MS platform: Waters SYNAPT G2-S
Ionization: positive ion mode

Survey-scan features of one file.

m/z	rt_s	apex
338.958	382	1.5e2
144.926	382	9.8e1
149.021	383	2.2e2
142.034	383	2.0e2
338.240	384	1.8e2
179.115	384	1.4e2
507.993	384	1.1e2
214.950	384	3.7e2
171.143	384	2.1e2
198.972	385	9.9e1
770.108	385	1.2e2
240.983	387	1.5e2
759.218	387	1.4e2
128.952	389	2.8e2
170.091	390	1.2e2
193.129	390	2.4e2
238.140	390	2.0e2
198.143	390	1.3e2
528.355	390	9.0e1
183.109	391	2.7e2
426.583	391	2.1e2
171.146	392	2.9e2
767.603	392	7.9e1
507.995	393	1.7e2
99.977	393	1.6e2
217.102	393	8.8e1
287.075	394	1.7e2
182.189	394	1.6e2
91.053	394	1.1e2
436.570	394	1.4e2
261.126	395	1.6e2
177.124	395	1.5e2
362.919	395	7.2e1
197.123	396	2.3e2
126.020	396	2.1e2
158.010	396	1.5e2
104.991	396	9.6e1
312.229	396	8.5e1
769.113	396	2.1e2
164.125	396	1.1e2
157.039	397	2.1e2
179.115	397	1.9e2
517.683	398	2.2e2
240.982	398	2.0e2
198.974	399	1.6e2
182.187	399	1.6e2
297.024	399	1.6e2
769.099	399	1.5e2
187.141	399	1.5e2
202.177	399	7.1e1
281.095	400	1.4e2
83.997	402	1.1e2
149.021	403	2.7e2
339.219	403	1.6e2
287.077	403	7.2e1
154.120	403	1.6e2
301.069	403	1.4e2
159.056	406	1.7e2
124.086	406	1.6e2
769.112	407	1.6e2
197.125	408	2.8e2
102.966	408	2.2e2
433.273	408	1.0e2
432.277	408	2.7e2
341.086	408	1.3e2
210.108	408	1.2e2
112.920	408	7.4e1
150.110	410	3.1e2
507.994	410	2.4e2
128.952	410	2.3e2
99.977	410	1.6e2
312.224	410	1.1e2
157.040	410	2.1e2
130.931	410	1.7e2
437.229	410	1.6e2
104.990	410	1.5e2
153.136	410	1.2e2
187.142	411	1.2e2
767.097	412	2.0e2
125.024	412	2.0e2
142.034	412	1.6e2
338.959	412	1.5e2
338.238	412	1.5e2
183.111	414	2.7e2
459.268	415	2.9e2
170.093	415	1.6e2
172.941	415	1.5e2
769.102	415	1.8e2
555.241	417	2.3e2
170.125	417	2.1e2
183.109	418	2.8e2
199.177	418	2.4e2
477.296	419	1.4e2
159.055	419	8.5e1
281.089	419	7.7e1
459.274	420	2.2e2
759.209	421	2.2e2
403.529	421	1.8e2
579.216	421	1.7e2
353.253	421	1.1e2
240.983	422	2.1e2
154.976	422	1.0e2
295.120	423	1.2e2
521.325	424	3.3e2
481.254	424	1.2e2
197.125	424	2.6e2
429.135	424	1.5e2
136.060	427	3.2e2
157.971	427	1.9e2
84.994	427	1.2e2
170.093	428	1.3e2
525.275	429	2.0e2
210.108	430	1.9e2
395.245	430	1.8e2
187.123	430	1.4e2
520.315	431	3.4e2
240.982	431	1.2e2
459.272	432	2.4e2
384.228	432	1.7e2
98.959	432	1.2e2
477.298	432	1.2e2
261.121	434	2.6e2
214.951	434	1.6e2
170.126	435	2.8e2
365.098	435	1.9e2
275.042	435	1.8e2
518.321	435	1.4e2
102.969	435	1.3e2
111.091	435	3.7e2
578.222	435	2.7e2
187.140	435	1.9e2
593.197	436	3.4e2
150.110	436	3.1e2
182.187	436	2.7e2
197.125	436	1.2e2
380.114	437	1.8e2
170.131	440	2.0e2
161.099	440	1.0e2
157.978	440	1.9e2
413.202	440	1.6e2
157.045	440	1.3e2
136.064	441	3.2e2
99.981	441	1.7e2
187.146	442	2.1e2
197.131	442	1.9e2
125.027	443	2.7e2
384.564	443	2.0e2
150.115	444	2.8e2
653.425	444	2.3e2
236.171	445	1.8e2
476.309	445	1.3e2
183.115	446	3.7e2
267.211	446	1.6e2
339.230	447	1.9e2
403.540	447	1.7e2
399.221	447	1.5e2
696.442	449	3.6e2
199.183	449	1.6e2
339.183	451	2.5e2
755.627	451	1.2e2
980.257	451	1.2e2
561.218	452	2.2e2
126.024	452	1.9e2
157.044	454	1.2e2
111.093	454	3.5e2
1007.833	454	1.4e2
769.133	456	2.3e2
413.201	458	2.4e2
149.027	458	2.4e2
592.364	458	1.6e2
275.053	459	1.4e2
242.227	460	2.1e2
478.324	460	2.0e2
384.244	460	1.6e2
652.423	463	1.8e2
187.147	465	1.8e2
214.958	465	1.7e2
180.177	466	2.9e2
916.578	469	2.9e2
308.234	473	3.6e2
415.216	474	2.2e2
183.116	477	3.0e2
611.308	482	3.0e2
128.956	482	2.6e2
301.081	586	2.2e2
399.224	588	3.6e2
1081.543	588	3.4e2
508.008	588	3.5e2
367.289	603	3.7e2
707.578	609	3.0e2
183.197	609	2.4e2
367.289	620	3.5e2
261.130	620	3.3e2
369.248	620	2.9e2
769.148	620	2.6e2
341.096	622	2.6e2
339.231	622	2.6e2
1084.626	625	3.3e2
161.062	625	3.0e2
1020.382	627	1.9e2
